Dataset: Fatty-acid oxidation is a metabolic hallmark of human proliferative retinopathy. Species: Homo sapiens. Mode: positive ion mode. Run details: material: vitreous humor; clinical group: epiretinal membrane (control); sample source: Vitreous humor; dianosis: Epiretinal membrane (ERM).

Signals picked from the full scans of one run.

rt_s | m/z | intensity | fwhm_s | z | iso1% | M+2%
452 | 644.134 | 1.4e5 | 3 | - | - | -
452 | 660.234 | 9.0e4 | 3 | - | - | -
452 | 313.999 | 7.9e4 | 6 | - | - | -
452 | 129.102 | 7.9e4 | 4 | - | - | -
452 | 214.084 | 7.7e4 | 8 | - | - | -
452 | 113.964 | 7.6e4 | 15 | - | - | -
453 | 581.111 | 1.9e5 | 4 | 1 | 18 | -
453 | 456.272 | 1.8e5 | 4 | 1 | 15 | -
453 | 79.125 | 1.5e5 | 4 | - | - | -
453 | 151.084 | 1.4e5 | 5 | - | - | -
453 | 317.212 | 1.4e5 | 4 | - | - | -
453 | 228.196 | 1.0e5 | 13 | - | - | -
453 | 524.260 | 9.2e4 | 3 | - | - | -
453 | 385.199 | 4.7e5 | 4 | 1 | 14 | -
453 | 510.038 | 2.2e5 | 5 | 1 | 10 | -
453 | 238.088 | 1.6e5 | 6 | - | - | -
453 | 340.259 | 1.5e5 | 5 | - | - | -
453 | 169.094 | 1.2e5 | 5 | - | - | -
453 | 578.025 | 8.6e4 | 6 | - | - | -
453 | 162.076 | 8.3e4 | 16 | - | - | -
454 | 83.060 | 6.5e5 | 41 | - | - | -
454 | 442.050 | 1.5e5 | 6 | - | - | -
454 | 202.180 | 1.2e5 | 4 | - | - | -
454 | 178.024 | 9.6e4 | 7 | - | - | -
454 | 186.074 | 8.0e4 | 7 | - | - | -
454 | 289.212 | 7.6e4 | 4 | - | - | -
454 | 102.128 | 9.8e5 | 5 | 1 | 6 | -
454 | 148.097 | 3.4e5 | 4 | 1 | 7 | -
454 | 159.149 | 2.8e5 | 4 | - | - | -
454 | 192.061 | 1.6e5 | 4 | - | - | -
454 | 173.081 | 7.6e4 | 23 | - | - | -
455 | 141.959 | 5.6e5 | 14 | - | - | -
455 | 340.761 | 7.9e4 | 6 | - | - | -
455 | 130.086 | 1.3e5 | 6 | - | - | -
455 | 138.995 | 1.1e5 | 14 | - | - | -
456 | 182.985 | 8.1e5 | 14 | 1 | 2 | 5
456 | 132.102 | 5.5e5 | 25 | - | - | -
456 | 226.069 | 2.2e5 | 3 | - | - | -
456 | 130.159 | 3.3e5 | 125 | - | - | -
456 | 250.178 | 2.2e5 | 6 | 1 | 15 | -
456 | 148.087 | 1.0e5 | 16 | - | - | -
457 | 144.982 | 9.5e5 | 10 | - | - | -
457 | 322.887 | 2.8e5 | 4 | - | - | -
457 | 202.068 | 1.8e5 | 4 | - | - | -
457 | 102.091 | 1.5e5 | 18 | - | - | -
457 | 203.053 | 7.6e4 | 4 | - | - | -
457 | 164.930 | 1.3e6 | 3 | - | - | -
457 | 118.065 | 5.2e5 | 14 | - | - | -
457 | 232.917 | 3.0e5 | 4 | - | - | -
457 | 166.086 | 3.0e5 | 5 | 1 | 7 | -
457 | 254.899 | 2.8e5 | 4 | - | - | -
457 | 390.874 | 1.3e5 | 4 | - | - | -
457 | 300.905 | 1.2e5 | 3 | - | - | -
457 | 374.858 | 1.0e5 | 3 | - | - | -
457 | 526.849 | 9.6e4 | 4 | - | - | -
457 | 458.862 | 9.5e4 | 3 | - | - | -
458 | 142.948 | 8.9e5 | 4 | - | - | -
458 | 128.068 | 1.9e5 | 3 | - | - | -
458 | 284.889 | 1.4e5 | 3 | - | - | -
458 | 262.907 | 1.1e5 | 3 | - | - | -
458 | 306.871 | 9.9e4 | 3 | - | - | -
458 | 242.042 | 9.5e4 | 4 | - | - | -
458 | 124.937 | 7.7e4 | 4 | - | - | -
458 | 338.861 | 7.8e4 | 2 | - | - | -
458 | 214.095 | 7.4e4 | 16 | - | - | -
459 | 106.086 | 6.3e5 | 4 | 1 | 4 | -
459 | 180.904 | 6.0e5 | 3 | - | - | -
459 | 242.925 | 5.8e5 | 3 | - | - | -
459 | 193.998 | 1.8e5 | 4 | - | - | -
459 | 217.191 | 1.6e5 | 4 | 1 | 10 | -
459 | 174.938 | 1.2e5 | 3 | - | - | -
459 | 202.048 | 1.1e5 | 4 | - | - | -
459 | 248.891 | 1.1e5 | 2 | - | - | -
459 | 348.722 | 9.1e4 | 4 | 2 | 37 | -
459 | 134.118 | 8.6e5 | 4 | 1 | 6 | -
459 | 148.060 | 2.7e5 | 4 | - | - | -
459 | 266.152 | 1.8e5 | 15 | 1 | 19 | -
459 | 106.951 | 1.6e5 | 8 | - | - | -
459 | 76.076 | 9.5e4 | 3 | - | - | -
459 | 214.084 | 8.9e4 | 17 | - | - | -
459 | 166.951 | 8.5e4 | 14 | - | - | -
460 | 124.923 | 1.2e6 | 2 | - | - | -
460 | 158.922 | 2.4e5 | 8 | - | - | -
460 | 130.050 | 1.2e5 | 4 | - | - | -
460 | 194.139 | 9.5e4 | 4 | - | - | -
460 | 494.810 | 8.6e4 | 3 | - | - | -
460 | 230.140 | 8.5e4 | 35 | - | - | -
460 | 174.896 | 1.1e6 | 2 | - | - | -
460 | 196.878 | 8.9e5 | 7 | - | - | -
460 | 258.899 | 6.9e5 | 7 | 1 | 4 | 14
460 | 198.876 | 1.2e5 | 6 | - | - | -
460 | 342.861 | 9.6e4 | 6 | - | - | -
460 | 260.186 | 9.6e4 | 4 | - | - | -
461 | 118.123 | 7.9e5 | 3 | 1 | 5 | -
461 | 195.977 | 4.2e5 | 2 | - | - | -
461 | 162.112 | 1.1e5 | 8 | - | - | -
461 | 426.822 | 2.0e5 | 6 | - | - | -
461 | 510.784 | 1.9e5 | 5 | - | - | -
461 | 280.839 | 1.5e5 | 5 | - | - | -
461 | 233.079 | 1.2e5 | 7 | - | - | -
